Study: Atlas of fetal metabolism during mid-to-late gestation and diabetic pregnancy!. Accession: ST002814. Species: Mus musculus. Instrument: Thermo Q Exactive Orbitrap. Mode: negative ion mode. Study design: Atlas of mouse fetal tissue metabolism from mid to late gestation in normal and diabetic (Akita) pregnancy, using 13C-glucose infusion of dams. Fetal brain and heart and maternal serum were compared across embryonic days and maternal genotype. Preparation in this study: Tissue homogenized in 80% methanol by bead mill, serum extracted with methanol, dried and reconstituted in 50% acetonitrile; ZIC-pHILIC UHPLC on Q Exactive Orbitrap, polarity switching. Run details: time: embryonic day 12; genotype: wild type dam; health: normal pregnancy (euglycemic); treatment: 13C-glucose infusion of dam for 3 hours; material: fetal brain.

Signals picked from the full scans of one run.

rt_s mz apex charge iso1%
486 166.028 3.1e5 - -
486 174.087 3.0e5 1 13
486 315.095 2.9e5 1 32
486 174.031 2.9e5 - -
486 173.977 2.4e5 1 10
486 174.047 2.3e5 - -
493 134.045 1.1e6 1 9
493 300.047 3.7e5 1 12
493 159.028 2.3e5 - -
495 111.007 4.6e5 1 6
495 487.097 4.3e5 1 17
495 165.039 3.0e5 - -
495 366.066 3.0e5 1 19
498 191.018 1.1e7 1 7
498 147.028 6.8e6 - -
498 209.029 4.6e6 - -
498 129.018 4.4e6 1 5
498 171.005 2.0e6 1 9
498 87.007 5.5e5 - -
498 174.015 4.2e5 - -
502 401.055 2.3e6 1 13
502 419.066 1.5e6 1 15
502 383.045 1.3e6 1 18
502 363.032 6.4e5 1 15
502 381.042 4.7e5 - -
502 429.056 3.9e5 1 13
505 166.053 9.2e5 - -
508 210.027 2.6e7 1 4
508 316.033 5.2e6 1 8
508 421.062 2.1e6 1 9
508 192.016 2.1e6 - -
508 94.979 1.8e6 - -
508 632.097 5.6e5 1 15
508 120.979 4.4e5 - -
508 232.009 4.3e5 - -
508 248.040 3.9e5 1 11
508 130.060 3.8e5 - -
508 323.027 3.6e5 1 17
508 119.024 3.1e5 - -
508 211.024 2.4e5 - -
508 843.132 2.3e5 - -
508 508.059 2.3e5 - -
511 606.071 7.2e6 1 24
511 298.022 5.8e6 1 8
511 302.532 1.3e6 2 24
511 166.013 6.5e5 1 6
511 612.091 4.7e5 1 33
511 611.088 3.5e5 - -
511 361.016 2.5e5 1 22
514 117.018 2.5e6 - -
514 426.020 1.6e6 1 16
514 118.021 5.6e5 - -
514 119.024 5.4e5 - -
514 148.032 3.7e5 - -
514 149.035 2.7e5 - -
514 243.026 2.5e5 - -
514 562.081 2.5e5 - -
517 140.010 1.9e7 1 3
517 351.046 7.1e5 1 7
521 112.050 4.4e5 1 4
521 239.033 3.2e5 - -
521 492.064 3.1e5 - -
524 140.010 3.0e7 1 2
524 145.013 5.2e6 - -
524 281.030 3.3e6 1 5
524 264.035 2.8e5 - -
524 422.048 2.7e5 - -
527 147.019 2.5e6 - -
527 146.016 1.8e6 - -
527 101.023 1.4e6 - -
527 102.026 6.4e5 - -
527 148.023 6.2e5 - -
527 303.011 3.6e5 - -
527 163.023 3.3e5 - -
527 193.034 3.1e5 1 8
527 103.029 2.8e5 - -
527 444.030 2.5e5 - -
527 149.026 2.5e5 1 16
530 147.019 2.3e6 - -
533 237.987 1.7e6 1 2
533 333.058 1.0e6 1 11
537 174.945 2.6e5 - -
537 335.964 2.6e5 - -
540 314.017 2.4e6 1 9
540 277.032 7.3e5 1 5
540 254.912 6.0e5 - -
540 132.995 5.3e5 - -
540 140.916 2.5e5 - -
543 133.013 5.9e7 - -
543 96.968 1.1e7 - -
543 194.945 6.9e6 - -
543 292.922 2.9e6 - -
543 445.051 1.7e6 1 16
543 176.934 1.6e6 - -
543 116.005 9.8e5 - -
543 117.009 8.3e5 - -
543 105.018 7.9e5 - -
543 334.878 2.9e5 - -
543 390.899 2.7e5 - -
543 134.032 2.5e5 - -
